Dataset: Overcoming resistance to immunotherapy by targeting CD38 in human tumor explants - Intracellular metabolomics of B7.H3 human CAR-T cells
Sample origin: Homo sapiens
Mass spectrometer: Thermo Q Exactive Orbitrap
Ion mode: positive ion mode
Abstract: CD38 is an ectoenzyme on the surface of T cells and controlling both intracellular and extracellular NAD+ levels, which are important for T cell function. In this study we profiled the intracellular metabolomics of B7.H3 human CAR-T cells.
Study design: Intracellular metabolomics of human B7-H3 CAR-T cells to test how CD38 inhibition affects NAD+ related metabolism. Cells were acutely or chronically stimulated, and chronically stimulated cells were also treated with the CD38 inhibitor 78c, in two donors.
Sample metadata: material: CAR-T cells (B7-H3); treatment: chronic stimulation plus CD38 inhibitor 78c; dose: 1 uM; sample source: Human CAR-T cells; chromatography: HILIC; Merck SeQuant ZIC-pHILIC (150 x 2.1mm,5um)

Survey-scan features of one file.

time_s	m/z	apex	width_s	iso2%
128	154.123	2.4e5	16	-
129	261.135	2.4e6	7	-
129	250.131	2.3e6	9	-
129	156.139	2.0e6	8	-
129	251.176	1.8e6	8	-
129	246.243	1.8e6	10	-
129	326.135	1.7e6	14	-
129	176.082	1.7e6	16	-
129	315.264	1.6e6	7	-
129	403.125	1.2e6	22	-
129	218.093	1.2e6	10	-
129	181.061	9.8e5	10	-
129	212.165	9.5e5	7	-
129	269.101	8.8e5	10	-
129	135.102	8.0e5	6	-
129	315.145	7.0e5	19	-
129	276.098	5.2e5	24	-
129	219.113	4.5e5	12	-
129	100.063	4.3e5	6	-
129	198.113	3.8e5	22	-
129	310.249	3.7e5	10	-
129	400.243	3.7e5	7	-
129	165.103	3.6e5	6	-
129	208.128	2.9e5	5	-
130	300.202	2.0e6	7	-
130	233.124	1.7e6	7	-
130	421.136	1.5e6	8	-
130	278.114	1.4e6	20	-
130	283.175	1.4e6	8	-
130	303.145	1.3e6	10	-
130	340.176	1.2e6	8	-
130	251.103	1.2e6	23	-
130	338.099	1.1e6	8	-
130	155.118	8.2e5	9	-
130	261.087	7.3e5	20	-
130	161.092	7.0e5	7	-
130	202.119	6.7e5	9	-
130	255.107	6.7e5	9	-
130	181.097	6.1e5	27	-
130	226.071	5.8e5	9	-
130	172.097	4.5e5	14	-
130	163.087	4.2e5	9	-
130	167.118	4.0e5	20	-
130	351.130	3.7e5	5	-
130	257.077	2.9e5	13	-
131	260.135	1.9e6	7	-
131	135.081	1.8e6	6	-
131	197.129	1.5e6	13	-
131	321.131	1.4e6	8	-
131	262.151	1.2e6	8	-
131	352.133	1.1e6	8	-
131	223.140	1.1e6	7	-
131	281.113	1.1e6	9	-
131	287.233	9.7e5	7	-
131	184.170	5.6e5	6	-
131	259.151	5.6e5	8	-
131	361.151	5.6e5	32	-
131	289.130	5.4e5	10	-
131	260.103	5.2e5	17	-
131	221.092	5.2e5	19	-
131	291.146	5.2e5	10	-
131	274.151	5.2e5	7	-
131	305.157	5.1e5	8	-
131	324.119	4.8e5	10	-
131	238.082	4.6e5	12	-
131	332.172	4.3e5	13	-
131	304.129	4.3e5	10	-
131	308.124	4.3e5	28	-
131	269.077	4.0e5	8	-
131	264.098	3.9e5	29	-
131	319.141	3.7e5	14	-
131	318.108	3.6e5	9	-
131	198.149	3.4e5	6	-
131	246.088	3.2e5	21	-
131	258.170	3.1e5	10	-
131	204.077	2.8e5	46	-
131	225.160	2.7e5	15	-
133	269.113	1.5e6	22	-
133	174.149	1.2e6	12	-
133	245.223	1.2e6	6	-
133	322.104	1.2e6	32	-
133	173.129	1.0e6	15	-
133	284.133	9.7e5	8	-
133	307.188	8.2e5	6	-
133	253.119	6.7e5	8	-
133	243.099	6.5e5	7	-
133	321.156	6.4e5	14	-
133	229.109	6.4e5	8	-
133	263.103	3.4e5	28	-
133	195.114	3.3e5	29	-
133	334.161	3.2e5	9	-
134	245.115	2.4e6	7	-
134	236.115	2.4e6	7	-
134	173.083	2.3e6	6	-
134	283.030	2.3e6	21	-
134	182.093	2.3e6	6	-
134	229.120	2.2e6	8	-
134	195.088	2.1e6	6	-
134	180.088	2.1e6	7	-
134	196.108	2.0e6	5	-
134	243.135	1.9e6	5	-
134	109.076	1.9e6	5	-
134	203.104	1.9e6	7	-
134	134.072	1.9e6	6	-
134	114.066	1.8e6	6	-
134	158.093	1.8e6	6	-
134	244.120	1.8e6	6	-
134	183.088	1.8e6	7	-
134	111.056	1.7e6	7	-
134	168.077	1.7e6	6	-
134	142.061	1.7e6	7	-
134	153.077	1.7e6	6	-
134	177.077	1.7e6	6	-
134	235.119	1.6e6	7	-
134	95.061	1.6e6	6	-
134	230.104	1.6e6	7	-
134	241.120	1.6e6	6	-
134	215.104	1.6e6	5	-
134	150.066	1.6e6	7	-
134	162.103	1.5e6	3	-
134	99.055	1.5e6	6	-
134	228.125	1.5e6	6	-
134	255.135	1.4e6	6	-
134	204.088	1.4e6	7	-
134	248.114	1.4e6	5	-
134	174.077	1.4e6	8	-
134	194.093	1.4e6	8	-
134	135.067	1.4e6	6	-
134	143.082	1.4e6	6	-
134	153.103	1.4e6	8	-
134	230.140	1.3e6	6	-
134	261.131	1.3e6	3	-
134	203.093	1.3e6	7	-
134	257.115	1.3e6	8	-
134	211.046	1.2e6	16	-
134	298.141	1.2e6	7	-
134	257.151	1.1e6	6	-
134	328.151	1.1e6	8	-
134	180.077	1.1e6	6	-
134	234.098	1.1e6	6	-
134	233.104	1.1e6	17	-
134	86.060	9.9e5	6	-
134	200.093	9.4e5	5	-
134	273.135	9.1e5	7	-
134	218.212	8.5e5	16	-
134	125.108	8.4e5	9	-
134	107.061	7.6e5	7	-
134	84.056	7.5e5	9	-
134	351.167	7.4e5	7	-
134	272.151	7.1e5	6	-
134	162.077	7.1e5	13	-
134	254.114	6.5e5	6	-
134	114.055	6.4e5	10	-
134	226.109	6.3e5	7	-
134	173.092	6.3e5	7	-
134	135.056	6.1e5	6	-
134	252.108	6.0e5	8	-
134	280.130	5.8e5	17	-
134	117.102	5.4e5	22	-
134	349.151	5.2e5	30	-
135	347.085	1.5e6	10	-
135	234.077	1.4e6	24	-
135	262.092	8.2e5	23	-
135	289.103	7.8e5	14	-
135	249.087	4.8e5	34	-
135	362.135	3.3e5	21	-
136	211.108	1.6e6	18	-
136	310.104	1.5e6	22	-
136	341.098	1.2e6	17	-
136	200.146	1.0e6	14	-
136	194.085	8.7e5	24	-
136	244.082	8.1e5	14	-
136	189.064	6.1e5	14	-
136	308.088	4.6e5	25	-
136	305.077	4.4e5	20	-
136	363.080	4.3e5	20	-
136	277.130	4.2e5	34	-
136	704.579	3.8e5	17	-
136	196.097	3.1e5	5	-
136	207.077	2.8e5	34	-
136	211.181	2.4e5	19	-
137	191.082	3.5e5	23	-
137	762.592	2.4e5	16	-
138	274.092	1.5e6	15	-
138	812.616	2.5e5	14	-
140	179.082	4.4e5	35	-
141	212.150	1.1e6	16	-
141	133.076	7.0e5	25	-
141	239.054	4.5e5	16	-
141	240.064	4.4e5	16	-
141	240.093	4.0e5	21	-
141	400.244	2.5e5	31	-
141	240.087	2.3e5	31	-
142	270.109	2.3e6	21	-
142	342.093	1.1e6	30	-
142	184.061	9.6e5	15	-
142	177.066	8.5e5	24	-
142	139.123	6.8e5	14	-
142	201.040	6.3e5	15	-
142	277.043	6.0e5	20	-
142	200.056	5.7e5	13	-
142	252.134	4.0e5	34	-
142	156.102	3.3e5	29	-
142	380.146	3.0e5	31	-
142	239.077	2.7e5	13	-
142	811.605	2.6e5	10	-
142	140.035	2.6e5	10	-
143	156.066	1.6e6	13	-
143	155.045	6.1e5	15	-
143	174.113	4.2e5	31	-
143	167.088	3.6e5	28	-
143	250.051	2.5e5	10	-
144	85.076	1.2e6	5	-
144	280.093	3.6e5	37	-
144	154.087	3.0e5	33	-
145	138.079	1.7e6	12	-
145	199.072	1.2e6	20	-
145	196.080	6.7e5	21	-
145	256.093	5.4e5	16	-
145	193.098	5.1e5	16	-
145	178.061	4.6e5	13	-
145	293.038	4.3e5	21	-
145	241.706	4.2e5	41	-
145	159.113	2.8e5	30	-
145	221.056	2.8e5	17	-
145	308.098	2.6e5	14	-
146	238.119	2.3e6	19	-
146	203.103	1.4e6	19	-
146	169.134	9.3e5	17	-
146	154.050	8.2e5	17	-
146	271.056	5.4e5	22	-
146	220.072	4.1e5	24	-
146	223.072	4.0e5	22	-
146	120.068	3.8e5	20	-
146	329.135	3.8e5	22	-
146	168.089	3.5e5	7	-
146	171.065	3.1e5	13	-
148	121.076	1.2e6	17	-
148	299.088	5.8e5	39	-
148	201.076	5.6e5	13	-
148	261.048	4.1e5	24	-
148	260.077	2.9e5	34	-
148	277.082	2.6e5	50	-
149	136.063	5.1e5	9	-
149	85.040	4.5e5	15	-
149	295.093	3.8e5	45	-
149	178.087	3.2e5	20	-
149	169.089	3.2e5	13	-
149	286.090	2.7e5	20	-
150	198.053	2.0e6	12	-
150	267.098	1.8e6	20	-
150	241.204	1.2e6	47	-
150	165.066	1.2e6	22	-
150	236.103	1.1e6	26	-
150	160.076	7.7e5	13	-
150	428.131	3.7e5	22	-
150	167.093	2.9e5	17	-
151	222.053	2.1e6	10	-
151	285.108	7.0e5	23	-
151	168.079	3.7e5	22	-
151	124.076	3.4e5	15	-
151	203.055	2.6e5	17	-
151	243.106	2.6e5	16	-
151	312.119	2.4e5	29	-
152	255.061	1.2e6	20	-
152	220.082	6.5e5	14	-
152	379.125	2.9e5	36	-
153	222.040	1.0e6	17	-
153	270.316	6.9e5	34	-
153	279.109	3.1e5	26	-
153	157.072	2.7e5	13	-
153	126.079	2.7e5	10	-
155	109.076	5.5e5	19	-
155	237.087	4.5e5	33	-
155	175.087	4.5e5	13	-
155	168.089	3.7e5	13	-
155	258.109	3.7e5	17	-
155	213.124	2.5e5	20	-
155	309.108	2.4e5	30	-
156	153.066	1.6e6	31	-
156	126.103	1.4e6	5	-
156	111.092	1.3e6	5	-
156	203.082	4.7e5	17	-
156	173.137	4.6e5	26	-
156	194.081	4.1e5	26	-
156	87.055	3.8e5	29	-
157	182.082	1.3e6	14	-
157	271.043	6.0e5	14	-
157	257.063	4.7e5	13	-
158	113.035	7.0e5	12	-
158	218.103	6.7e5	19	-
158	116.017	4.9e5	12	-
158	138.092	3.6e5	27	-
158	110.060	3.5e5	23	-
158	229.199	2.3e5	43	-
159	242.284	1.2e6	25	-
159	130.087	9.8e5	14	-
159	295.140	5.0e5	24	-
159	432.115	3.6e5	19	-
159	307.140	2.9e5	36	-
159	185.056	2.5e5	12	-
160	98.071	2.0e6	6	-
160	268.129	1.7e6	56	-
160	89.060	1.3e6	15	-
160	229.071	1.1e6	14	-
160	182.045	7.1e5	27	-
160	230.066	4.7e5	14	-
160	187.098	3.3e5	26	-
160	102.066	3.2e5	11	-
160	251.114	2.3e5	29	-
162	152.100	1.1e6	13	-
162	133.086	6.4e5	16	-
163	184.085	5.4e5	14	-
163	233.092	4.7e5	27	-
163	112.076	3.6e5	19	-
163	223.093	3.0e5	18	-
164	166.089	1.0e6	18	-
164	256.082	8.9e5	16	-
164	228.087	7.6e5	27	-
164	294.109	7.0e5	51	-
164	158.081	5.6e5	27	-
164	206.139	3.2e5	19	-
164	290.114	2.9e5	48	-
164	234.918	2.7e5	16	-
164	105.045	2.6e5	15	-
164	207.096	2.5e5	5	-
164	144.928	2.3e5	47	-
165	297.108	2.4e6	64	-
165	227.103	2.0e6	23	-
165	157.170	8.6e5	40	-
165	146.045	7.5e5	12	-
165	228.098	7.5e5	19	-
165	198.076	6.3e5	29	-
165	283.093	5.4e5	26	-
165	167.089	3.7e5	6	-
165	286.104	3.7e5	23	-
165	304.300	2.7e5	37	-
165	320.124	2.7e5	71	-
165	244.022	2.5e5	16	-
166	210.076	2.7e5	12	-
169	103.087	1.3e6	8	-
169	187.061	6.2e5	16	-
169	131.082	5.3e5	19	-
169	166.087	5.3e5	28	-
169	205.098	4.2e5	16	-
169	128.144	3.7e5	52	-
169	293.125	3.1e5	51	-
169	292.029	3.0e5	12	-
169	140.107	2.4e5	20	-
170	193.109	1.4e6	6	-
170	168.113	1.2e6	5	-
170	156.077	1.0e6	5	-
170	150.103	1.0e6	11	-
170	155.093	9.9e5	7	-
170	138.103	9.9e5	5	-
170	206.103	9.4e5	5	-
170	128.082	9.3e5	5	-
170	181.109	9.1e5	5	-
170	115.087	8.4e5	5	-
170	208.120	7.9e5	6	-
170	139.098	7.8e5	5	-
170	169.108	7.7e5	9	-
170	220.119	7.2e5	6	-
170	153.077	6.8e5	7	-
170	194.104	6.8e5	6	-
170	123.067	6.8e5	7	-
170	142.098	6.5e5	5	-
170	117.066	6.4e5	8	-
170	232.119	6.2e5	7	-
170	195.088	5.9e5	9	-
170	307.093	5.8e5	18	-
170	161.082	5.4e5	9	-
170	250.092	5.1e5	14	-
170	234.135	5.0e5	6	-
170	236.114	4.6e5	7	-
170	223.119	4.1e5	26	-
170	204.125	4.1e5	19	-
170	237.135	3.5e5	37	-
170	243.135	3.3e5	12	-
170	144.077	2.9e5	8	-
170	176.056	2.4e5	12	-
170	302.161	2.4e5	26	-
170	210.124	2.4e5	22	-
171	166.104	1.6e6	20	-
171	266.114	1.3e6	62	-
171	148.063	2.5e5	28	-
172	162.103	2.4e6	19	-
172	166.092	2.3e6	15	-
172	225.087	2.1e6	25	-
172	196.061	9.4e5	30	-
172	199.108	8.1e5	21	-
172	166.155	6.8e5	19	-
172	143.045	6.3e5	15	-
172	166.062	3.9e5	20	-
172	298.112	3.4e5	48	-
172	158.064	3.2e5	15	-
172	327.066	2.9e5	11	-
173	280.102	8.7e5	34	-
173	157.050	2.8e5	21	-
174	254.064	6.2e5	12	-
